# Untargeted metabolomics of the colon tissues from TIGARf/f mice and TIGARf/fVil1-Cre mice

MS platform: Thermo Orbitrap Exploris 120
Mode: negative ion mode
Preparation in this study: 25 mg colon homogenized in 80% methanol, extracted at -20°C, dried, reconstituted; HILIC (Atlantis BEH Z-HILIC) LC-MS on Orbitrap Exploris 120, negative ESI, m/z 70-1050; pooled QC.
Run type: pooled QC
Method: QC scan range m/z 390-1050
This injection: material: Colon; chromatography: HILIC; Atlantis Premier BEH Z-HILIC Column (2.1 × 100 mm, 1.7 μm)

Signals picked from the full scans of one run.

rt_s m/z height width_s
215 690.9112 5.3e4 9
215 611.9653 4.3e4 9
215 690.9938 4.0e4 9
215 790.8862 1.9e4 9
215 856.9154 1.7e4 8
215 450.9337 1.3e4 9
215 465.9862 1.2e4 9
215 527.9915 1.2e4 9
215 820.9269 1.1e4 8
215 777.8850 1.1e4 9
215 709.0208 1.1e4 8
216 854.9162 2.7e4 9
216 668.9502 2.6e4 9
216 774.9120 2.5e4 9
216 545.0152 2.4e4 9
216 814.9852 2.2e4 8
216 678.9213 1.7e4 9
216 890.9160 1.4e4 8
216 511.9962 1.3e4 8
216 709.9412 1.3e4 9
216 878.9615 4.8e4 9
216 635.9263 4.7e4 9
216 706.9679 2.0e4 9
216 896.9322 1.6e4 9
216 750.9551 1.6e4 8
216 936.9189 1.5e4 8
216 411.9903 1.3e4 9
216 797.9618 1.3e4 9
216 522.8984 1.2e4 8
216 1042.9670 1.1e4 7
216 813.9381 1.1e4 8
216 979.9121 1.1e4 8
217 610.9883 3.0e4 9
217 627.9393 2.3e4 9
217 719.9276 1.6e4 8
217 398.9813 1.6e4 9
217 735.9042 1.4e4 9
217 447.0343 1.4e4 9
217 896.9886 1.3e4 8
217 844.9636 1.2e4 7
217 686.9009 1.1e4 8
217 857.8885 1.1e4 8
217 762.9609 1.1e4 9
217 757.9501 4.0e4 9
217 624.9651 3.4e4 10
217 634.9498 3.3e4 9
217 976.9383 2.5e4 9
217 718.0125 2.3e4 8
217 881.9326 2.0e4 8
217 626.9344 1.9e4 8
217 650.9789 1.8e4 8
217 482.9803 1.8e4 9
217 790.9406 1.6e4 8
217 654.8756 1.5e4 9
217 402.9739 1.4e4 9
217 826.9521 1.3e4 7
217 872.9448 1.2e4 8
217 918.8954 1.2e4 5
218 741.9742 5.6e4 8
218 675.9462 4.9e4 9
218 717.9282 4.9e4 9
218 550.9488 4.7e4 9
218 427.0182 3.7e4 9
218 447.9589 3.7e4 9
218 662.9456 3.0e4 8
218 591.0243 2.4e4 8
218 815.9067 2.4e4 10
218 712.9631 2.4e4 9
218 627.0178 2.3e4 9
218 556.9811 2.3e4 8
218 693.8839 2.3e4 9
218 794.9659 2.0e4 9
218 614.9868 1.9e4 8
218 775.8852 1.7e4 9
218 552.9459 1.6e4 9
218 921.9546 1.6e4 9
218 604.9016 1.6e4 8
218 1008.9691 1.3e4 7
218 674.9731 1.2e4 9
218 532.9371 1.2e4 9
218 808.9136 1.2e4 8
218 672.9432 1.2e4 6
218 699.9632 1.2e4 7
218 654.9580 1.1e4 9
218 642.9863 1.1e4 9
218 812.9346 4.9e4 9
218 918.9818 4.5e4 9
218 772.9136 3.8e4 9
218 509.0215 3.7e4 9
218 392.9750 3.6e4 10
218 696.9891 2.9e4 8
218 985.0083 2.9e4 8
218 799.9299 2.8e4 8
218 798.9562 2.8e4 9
218 638.9838 2.6e4 8
218 650.9245 2.5e4 9
218 744.9487 2.3e4 8
218 522.9516 2.1e4 9
218 604.9537 2.1e4 9
218 474.9781 2.0e4 9
218 693.9666 2.0e4 9
218 637.9252 1.8e4 9
218 440.9485 1.8e4 9
218 614.9397 1.8e4 9
218 702.9326 1.6e4 9
218 926.9680 1.5e4 8
218 837.9827 1.4e4 9
218 688.9127 1.4e4 8
218 832.9599 1.3e4 8
218 644.9916 1.2e4 8
218 593.9987 1.2e4 7
218 449.9557 1.2e4 9
219 716.9531 4.2e4 9
219 463.0118 3.8e4 10
219 894.9371 3.7e4 9
219 823.9765 3.5e4 8
219 960.9644 3.2e4 8
219 651.9010 3.1e4 10
219 1000.9818 2.7e4 9
219 446.9813 2.6e4 9
219 413.9614 2.6e4 10
219 732.9820 2.6e4 9
219 778.9921 2.4e4 8
219 553.9238 2.3e4 9
219 905.9783 2.2e4 8
219 872.8880 1.7e4 9
219 860.9953 1.6e4 8
219 686.9564 1.4e4 8
219 562.9878 1.4e4 9
219 531.9595 1.4e4 9
219 580.9423 1.4e4 8
219 1024.9431 1.3e4 8
219 399.9791 1.2e4 10
219 902.9257 1.2e4 8
219 1003.9552 1.2e4 8
219 471.9199 1.1e4 9
219 577.9684 4.1e4 9
219 839.9530 2.6e4 9
219 495.9647 2.4e4 9
219 708.9355 2.0e4 9
219 938.9192 1.3e4 8
219 801.9321 1.2e4 8
219 984.9283 1.2e4 8
219 726.9107 1.2e4 9
219 566.9806 1.1e4 8
220 715.9624 1.6e4 9
220 952.8969 1.5e4 8
220 963.9383 1.2e4 8
220 590.9413 1.1e4 8
220 842.9292 1.1e4 8
220 1000.8986 1.4e4 8
220 791.8606 1.3e4 8
220 620.9274 1.3e4 9
220 429.9928 1.2e4 8
220 555.0107 1.1e4 8
220 918.9017 1.1e4 2
221 733.9035 3.3e4 9
221 732.9273 3.2e4 9
221 814.9297 2.4e4 10
221 897.9093 1.7e4 9
221 760.9260 1.5e4 9
221 569.8977 1.5e4 9
221 630.9606 1.4e4 9
221 876.9680 1.4e4 9
221 724.9121 1.3e4 9
221 653.8996 1.3e4 9
221 817.9054 1.1e4 8
222 828.9087 3.5e4 3
222 651.9838 3.3e4 10
222 934.9536 3.1e4 3
222 569.9808 3.1e4 9
222 910.9112 3.0e4 2
222 593.9423 3.0e4 9
222 542.9617 2.9e4 10
222 566.9230 2.8e4 10
222 731.0122 2.7e4 9
222 487.9774 2.4e4 6
222 749.8777 2.4e4 3
222 992.9159 2.0e4 3
222 855.9272 1.9e4 9
222 748.9562 1.9e4 9
222 524.9957 1.8e4 9
222 511.9387 1.6e4 9
222 545.9362 1.6e4 10
222 831.8835 1.5e4 10
222 804.8606 1.5e4 4
222 484.9195 1.4e4 9
222 806.8625 1.4e4 4
222 544.9592 1.4e4 10
222 684.9262 1.3e4 10
222 463.9328 1.3e4 9
222 937.9284 1.3e4 8
222 596.9166 1.2e4 8
222 682.9250 1.2e4 10
222 886.8665 1.2e4 9
222 568.9194 1.1e4 9
222 852.9533 5.4e4 2
222 664.9013 5.3e4 2
222 746.9052 5.3e4 2
222 664.9833 4.5e4 3
222 762.8800 4.3e4 4
222 691.9202 4.3e4 2
222 508.9644 3.9e4 3
222 405.9741 3.3e4 3
222 773.9228 3.0e4 3
222 609.9163 2.9e4 2
222 582.8977 2.7e4 2
222 789.8977 2.6e4 2
222 950.9289 2.5e4 2
222 748.9020 2.4e4 3
222 728.9375 2.4e4 2
222 460.9583 2.2e4 8
222 667.8753 2.2e4 3
222 667.9575 2.1e4 2
222 585.9547 2.1e4 2
222 666.8990 2.1e4 2
222 442.9917 1.9e4 3
222 724.8582 1.9e4 3
222 810.9431 1.8e4 2
222 718.9080 1.5e4 3
222 820.8303 1.3e4 5
222 538.9254 1.3e4 3
222 429.9355 1.3e4 3
222 585.8720 1.3e4 2
222 643.9128 1.2e4 2
222 670.8505 1.2e4 6
223 426.9609 5.6e4 3
223 524.9378 5.5e4 2
223 884.9008 3.8e4 3
223 778.8548 3.6e4 3
223 707.8932 3.4e4 2
223 625.8899 3.2e4 2
223 598.8717 2.6e4 2
223 966.9028 2.4e4 2
223 558.9362 2.3e4 3
223 543.8873 2.3e4 2
223 527.9131 2.1e4 2
223 780.8509 1.8e4 3
223 900.8726 5.1e4 2
223 641.8634 4.7e4 2
223 696.8495 4.4e4 2
223 723.8665 3.9e4 4
223 722.8916 3.5e4 2
223 876.8320 2.7e4 2
223 982.8765 2.7e4 3
223 678.8828 2.4e4 3
223 698.8473 2.2e4 3
223 574.9107 2.2e4 7
223 394.9293 1.9e4 7
223 919.8183 1.8e4 3
223 958.8347 1.7e4 3
223 501.9801 1.2e4 7
224 657.8371 5.1e4 5
224 835.8454 4.1e4 5
224 630.8191 3.8e4 5
224 837.8135 2.9e4 6
224 935.7928 2.6e4 5
224 612.8522 2.0e4 5
224 617.9021 1.8e4 6
224 684.8246 1.8e4 5
224 911.7524 1.6e4 4
224 839.8173 1.6e4 4
224 488.8701 1.5e4 5
224 937.7943 1.5e4 4
224 412.9003 1.3e4 4
224 1014.8222 5.5e4 5
224 646.7925 4.7e4 3
224 710.8290 4.0e4 5
224 575.8342 3.8e4 5
224 853.7857 3.7e4 4
224 474.9399 3.6e4 5
224 648.7902 3.6e4 4
224 988.7874 3.5e4 4
224 730.7944 3.2e4 5
224 742.7773 2.9e4 2
224 988.7292 2.6e4 3
224 855.7899 2.4e4 4
224 757.8115 2.3e4 5
224 1008.7510 2.2e4 4
224 967.7542 2.2e4 3
224 846.7447 2.0e4 3
224 946.7212 2.0e4 2
224 548.8147 2.0e4 4
224 953.7681 1.8e4 4
224 936.8175 1.6e4 3
224 1034.7921 1.6e4 3
224 477.8568 1.5e4 4
224 876.7788 1.5e4 4
224 534.8391 1.4e4 2
224 1026.7183 1.3e4 3
224 592.8823 1.3e4 4
224 973.7542 1.1e4 3
225 940.7257 5.6e4 2
225 744.8521 5.1e4 2
225 648.8739 5.0e4 2
225 744.7702 5.0e4 3
225 392.9366 4.7e4 4
225 870.7906 4.7e4 2
225 1022.7305 4.6e4 3
225 771.7824 4.6e4 3
225 828.7743 4.3e4 4
225 392.8790 4.2e4 3
225 689.7830 4.2e4 3
225 840.7532 4.1e4 2
225 473.2819 4.1e4 2
225 437.9217 4.0e4 4
225 826.8534 4.0e4 2
225 604.8648 3.9e4 3
225 408.9104 3.9e4 3
225 606.8594 3.8e4 3
225 1004.7623 3.7e4 3
225 968.7680 3.7e4 2
225 746.7676 3.6e4 4
225 590.8848 3.4e4 4
225 869.7609 3.2e4 3
225 871.7647 3.2e4 3
225 591.8081 3.1e4 3
225 675.8090 3.0e4 4
225 854.8172 3.0e4 3
225 787.7559 3.0e4 2
225 510.1822 2.8e4 2
225 453.8954 2.6e4 3
225 504.2625 2.6e4 2
225 969.6071 2.6e4 2
225 535.8993 2.5e4 4
225 756.8394 2.5e4 3
225 958.6949 2.5e4 2
225 410.9027 2.4e4 4
225 492.9081 2.4e4 5
225 951.7679 2.2e4 4
225 944.7247 2.1e4 3
225 656.8238 2.1e4 4
225 649.8491 2.0e4 2
225 664.7636 2.0e4 3
225 928.7487 2.0e4 3
225 760.7430 1.9e4 2
225 754.8024 1.9e4 8
225 908.8578 1.8e4 3
225 830.7701 1.7e4 3
225 731.8504 1.7e4 3
225 688.8612 1.7e4 6
225 1004.7017 1.7e4 3
225 852.7773 1.7e4 6
225 983.7273 1.7e4 5
225 704.8345 1.7e4 5
225 691.7832 1.7e4 3
225 602.8216 1.6e4 3
225 672.8019 1.6e4 7
225 812.8830 1.6e4 2
225 998.6780 1.5e4 3
225 635.8741 1.5e4 3
225 800.7346 1.4e4 3
225 896.7537 1.4e4 3
225 922.7033 1.4e4 3
225 789.7611 1.4e4 3
225 1046.6960 1.4e4 3
225 748.7663 1.4e4 2
225 412.9564 1.3e4 2
225 558.8437 1.3e4 2
225 732.7926 1.1e4 4
225 802.8129 1.1e4 3
225 728.7970 5.5e4 4
225 490.9136 5.2e4 4
225 588.8909 5.0e4 4
225 726.8033 4.3e4 3
225 810.8794 4.2e4 2
225 655.4210 4.1e4 2
225 952.7939 4.1e4 2
225 772.8130 4.0e4 2
225 506.8878 3.8e4 3
225 926.7523 3.8e4 3
225 990.7833 3.5e4 5
225 1024.7288 3.3e4 3
225 794.9053 3.2e4 3
225 1020.7367 3.1e4 2
225 1038.7067 3.1e4 2
225 674.8358 3.0e4 2
225 938.7320 2.9e4 2
225 773.7856 2.9e4 3
225 662.7661 2.7e4 2
225 508.8815 2.7e4 3
225 476.8803 2.7e4 4
225 633.8757 2.7e4 3
225 690.8096 2.6e4 2
225 746.8528 2.4e4 2
225 1006.6957 2.3e4 2
225 906.7284 2.3e4 3
225 492.8545 2.2e4 2
225 600.9531 2.1e4 7
225 885.7360 2.0e4 2
225 808.7504 2.0e4 3
225 550.8131 1.8e4 4
225 842.8308 1.8e4 7
225 426.8765 1.7e4 3
225 969.7453 1.7e4 2
225 1002.7164 1.7e4 3
225 887.7388 1.6e4 2
225 564.7890 1.6e4 3
225 593.8064 1.6e4 2
225 608.8562 1.6e4 3
